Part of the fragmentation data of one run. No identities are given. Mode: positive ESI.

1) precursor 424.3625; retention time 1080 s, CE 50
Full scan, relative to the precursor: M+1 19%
307.746 100
346.918 100
397.247 95
194.840 85

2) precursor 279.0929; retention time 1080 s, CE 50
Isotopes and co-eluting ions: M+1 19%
279.095 100
56.610 60
63.931 52
88.614 48
82.799 48
52.003 47

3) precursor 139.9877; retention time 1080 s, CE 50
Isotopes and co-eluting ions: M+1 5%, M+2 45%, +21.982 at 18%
139.988 100
63.079 97

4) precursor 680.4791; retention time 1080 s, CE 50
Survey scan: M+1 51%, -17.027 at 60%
94.544 100
311.749 77
179.911 76

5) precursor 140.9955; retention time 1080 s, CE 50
117.969 100
42.975 86
43.376 83
78.923 82
41.707 71
53.604 68

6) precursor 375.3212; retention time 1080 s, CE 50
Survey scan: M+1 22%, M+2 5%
127.180 100
225.703 86
78.351 81
126.826 81
110.383 80
53.645 70

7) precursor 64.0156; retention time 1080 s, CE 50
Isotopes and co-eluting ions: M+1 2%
41.285 100
57.234 97

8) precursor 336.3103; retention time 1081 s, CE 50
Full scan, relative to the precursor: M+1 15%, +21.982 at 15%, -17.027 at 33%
109.304 100
185.334 92
101.971 85

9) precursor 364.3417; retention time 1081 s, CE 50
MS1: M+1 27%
78.283 100
53.072 89

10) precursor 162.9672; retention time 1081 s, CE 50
45.307 100
103.330 90
132.437 90
81.846 90
113.807 83
65.743 80
75.413 80
41.464 75

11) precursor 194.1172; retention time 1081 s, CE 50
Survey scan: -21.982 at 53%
135.044 100
194.117 67
58.065 46
46.503 31
80.749 29
171.255 28

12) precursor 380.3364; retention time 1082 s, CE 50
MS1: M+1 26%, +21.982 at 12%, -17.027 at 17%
131.971 100
95.222 94
95.199 91
369.195 88
50.668 86
173.905 81

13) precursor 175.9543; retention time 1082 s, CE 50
47.097 100
78.618 100

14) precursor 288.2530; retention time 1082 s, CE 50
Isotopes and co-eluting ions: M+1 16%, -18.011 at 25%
243.814 100
226.777 94
171.830 92
269.995 88
283.016 80

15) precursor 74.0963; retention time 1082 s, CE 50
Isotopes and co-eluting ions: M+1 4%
74.096 100
46.065 10

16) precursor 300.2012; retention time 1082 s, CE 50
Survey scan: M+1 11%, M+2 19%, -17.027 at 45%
57.415 100
209.934 100
63.776 94
52.689 92
222.297 90
65.402 90

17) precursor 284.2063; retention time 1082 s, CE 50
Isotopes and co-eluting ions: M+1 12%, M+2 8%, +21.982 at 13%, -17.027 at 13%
228.421 100
147.373 95
200.278 83
125.307 77
52.450 72
159.137 66
163.787 65
250.515 59

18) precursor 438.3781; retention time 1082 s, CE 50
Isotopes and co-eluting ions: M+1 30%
179.134 100
86.687 96
129.389 96
264.283 94
69.239 90
52.571 88
124.056 87

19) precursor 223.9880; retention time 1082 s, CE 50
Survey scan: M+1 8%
102.531 100
52.964 93
191.464 77

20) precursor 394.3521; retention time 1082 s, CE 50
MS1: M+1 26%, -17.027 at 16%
53.419 100
304.428 92
60.656 88
390.131 87
113.123 87
55.822 85
146.815 85
166.397 81
82.567 81
187.300 77

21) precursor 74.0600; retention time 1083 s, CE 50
46.065 100
74.060 8

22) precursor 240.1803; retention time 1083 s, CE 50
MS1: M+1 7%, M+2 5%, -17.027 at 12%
138.343 100
53.116 75
87.400 70

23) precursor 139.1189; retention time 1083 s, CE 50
139.123 100
92.110 15

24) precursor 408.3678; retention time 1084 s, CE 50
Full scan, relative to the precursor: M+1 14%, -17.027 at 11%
63.525 100
396.128 98
104.006 91

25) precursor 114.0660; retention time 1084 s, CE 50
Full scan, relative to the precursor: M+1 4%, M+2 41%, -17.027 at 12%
114.066 100
44.049 93
72.080 28
86.071 13

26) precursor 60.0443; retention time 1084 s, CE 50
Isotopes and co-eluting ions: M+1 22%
60.044 100
43.018 36
42.034 2

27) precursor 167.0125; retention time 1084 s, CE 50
84.960 100
54.383 47
45.012 45
53.527 43
55.507 41

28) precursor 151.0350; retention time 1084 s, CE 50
45.034 100
52.031 40
62.597 38
54.670 34
77.050 33
75.583 32

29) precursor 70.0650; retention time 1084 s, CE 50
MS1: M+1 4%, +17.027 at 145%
70.065 100
50.356 19

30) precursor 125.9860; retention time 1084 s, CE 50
86.429 100
59.800 88
101.142 88
49.946 85
40.592 79
46.152 77
44.637 75

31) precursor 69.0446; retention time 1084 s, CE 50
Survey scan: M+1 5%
69.045 100
60.155 19

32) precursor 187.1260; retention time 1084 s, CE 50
119.975 100
118.968 70
70.246 45
159.351 41
68.267 38
105.958 37

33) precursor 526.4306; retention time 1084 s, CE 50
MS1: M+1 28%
118.907 100
138.561 94
298.379 89
89.060 86
74.998 85
115.167 85
137.805 84
74.214 83
281.457 77

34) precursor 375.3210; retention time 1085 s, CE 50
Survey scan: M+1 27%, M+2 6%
63.152 100
199.722 93
60.051 92
159.823 90
79.618 89
114.650 88
146.489 86
108.431 79

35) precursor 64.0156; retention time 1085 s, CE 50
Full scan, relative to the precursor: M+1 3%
47.704 100
54.653 86
41.536 79
60.610 72

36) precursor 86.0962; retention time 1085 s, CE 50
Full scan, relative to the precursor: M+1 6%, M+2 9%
86.096 100
72.183 75

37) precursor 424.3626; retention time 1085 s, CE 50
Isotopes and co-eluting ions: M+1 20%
342.082 100
74.777 87
210.577 85
81.620 82
84.909 80
52.503 79

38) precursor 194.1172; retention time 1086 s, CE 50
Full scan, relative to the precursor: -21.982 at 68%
135.044 100
194.118 57
107.049 26
135.024 20

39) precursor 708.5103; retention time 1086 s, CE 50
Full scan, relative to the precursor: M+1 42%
495.264 100
551.329 80
327.079 72
439.205 70
383.142 47
607.392 44

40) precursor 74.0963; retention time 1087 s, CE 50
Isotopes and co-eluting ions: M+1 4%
74.096 100
46.065 11

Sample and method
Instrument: Thermo Orbitrap Exploris 240
Run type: blank
Study: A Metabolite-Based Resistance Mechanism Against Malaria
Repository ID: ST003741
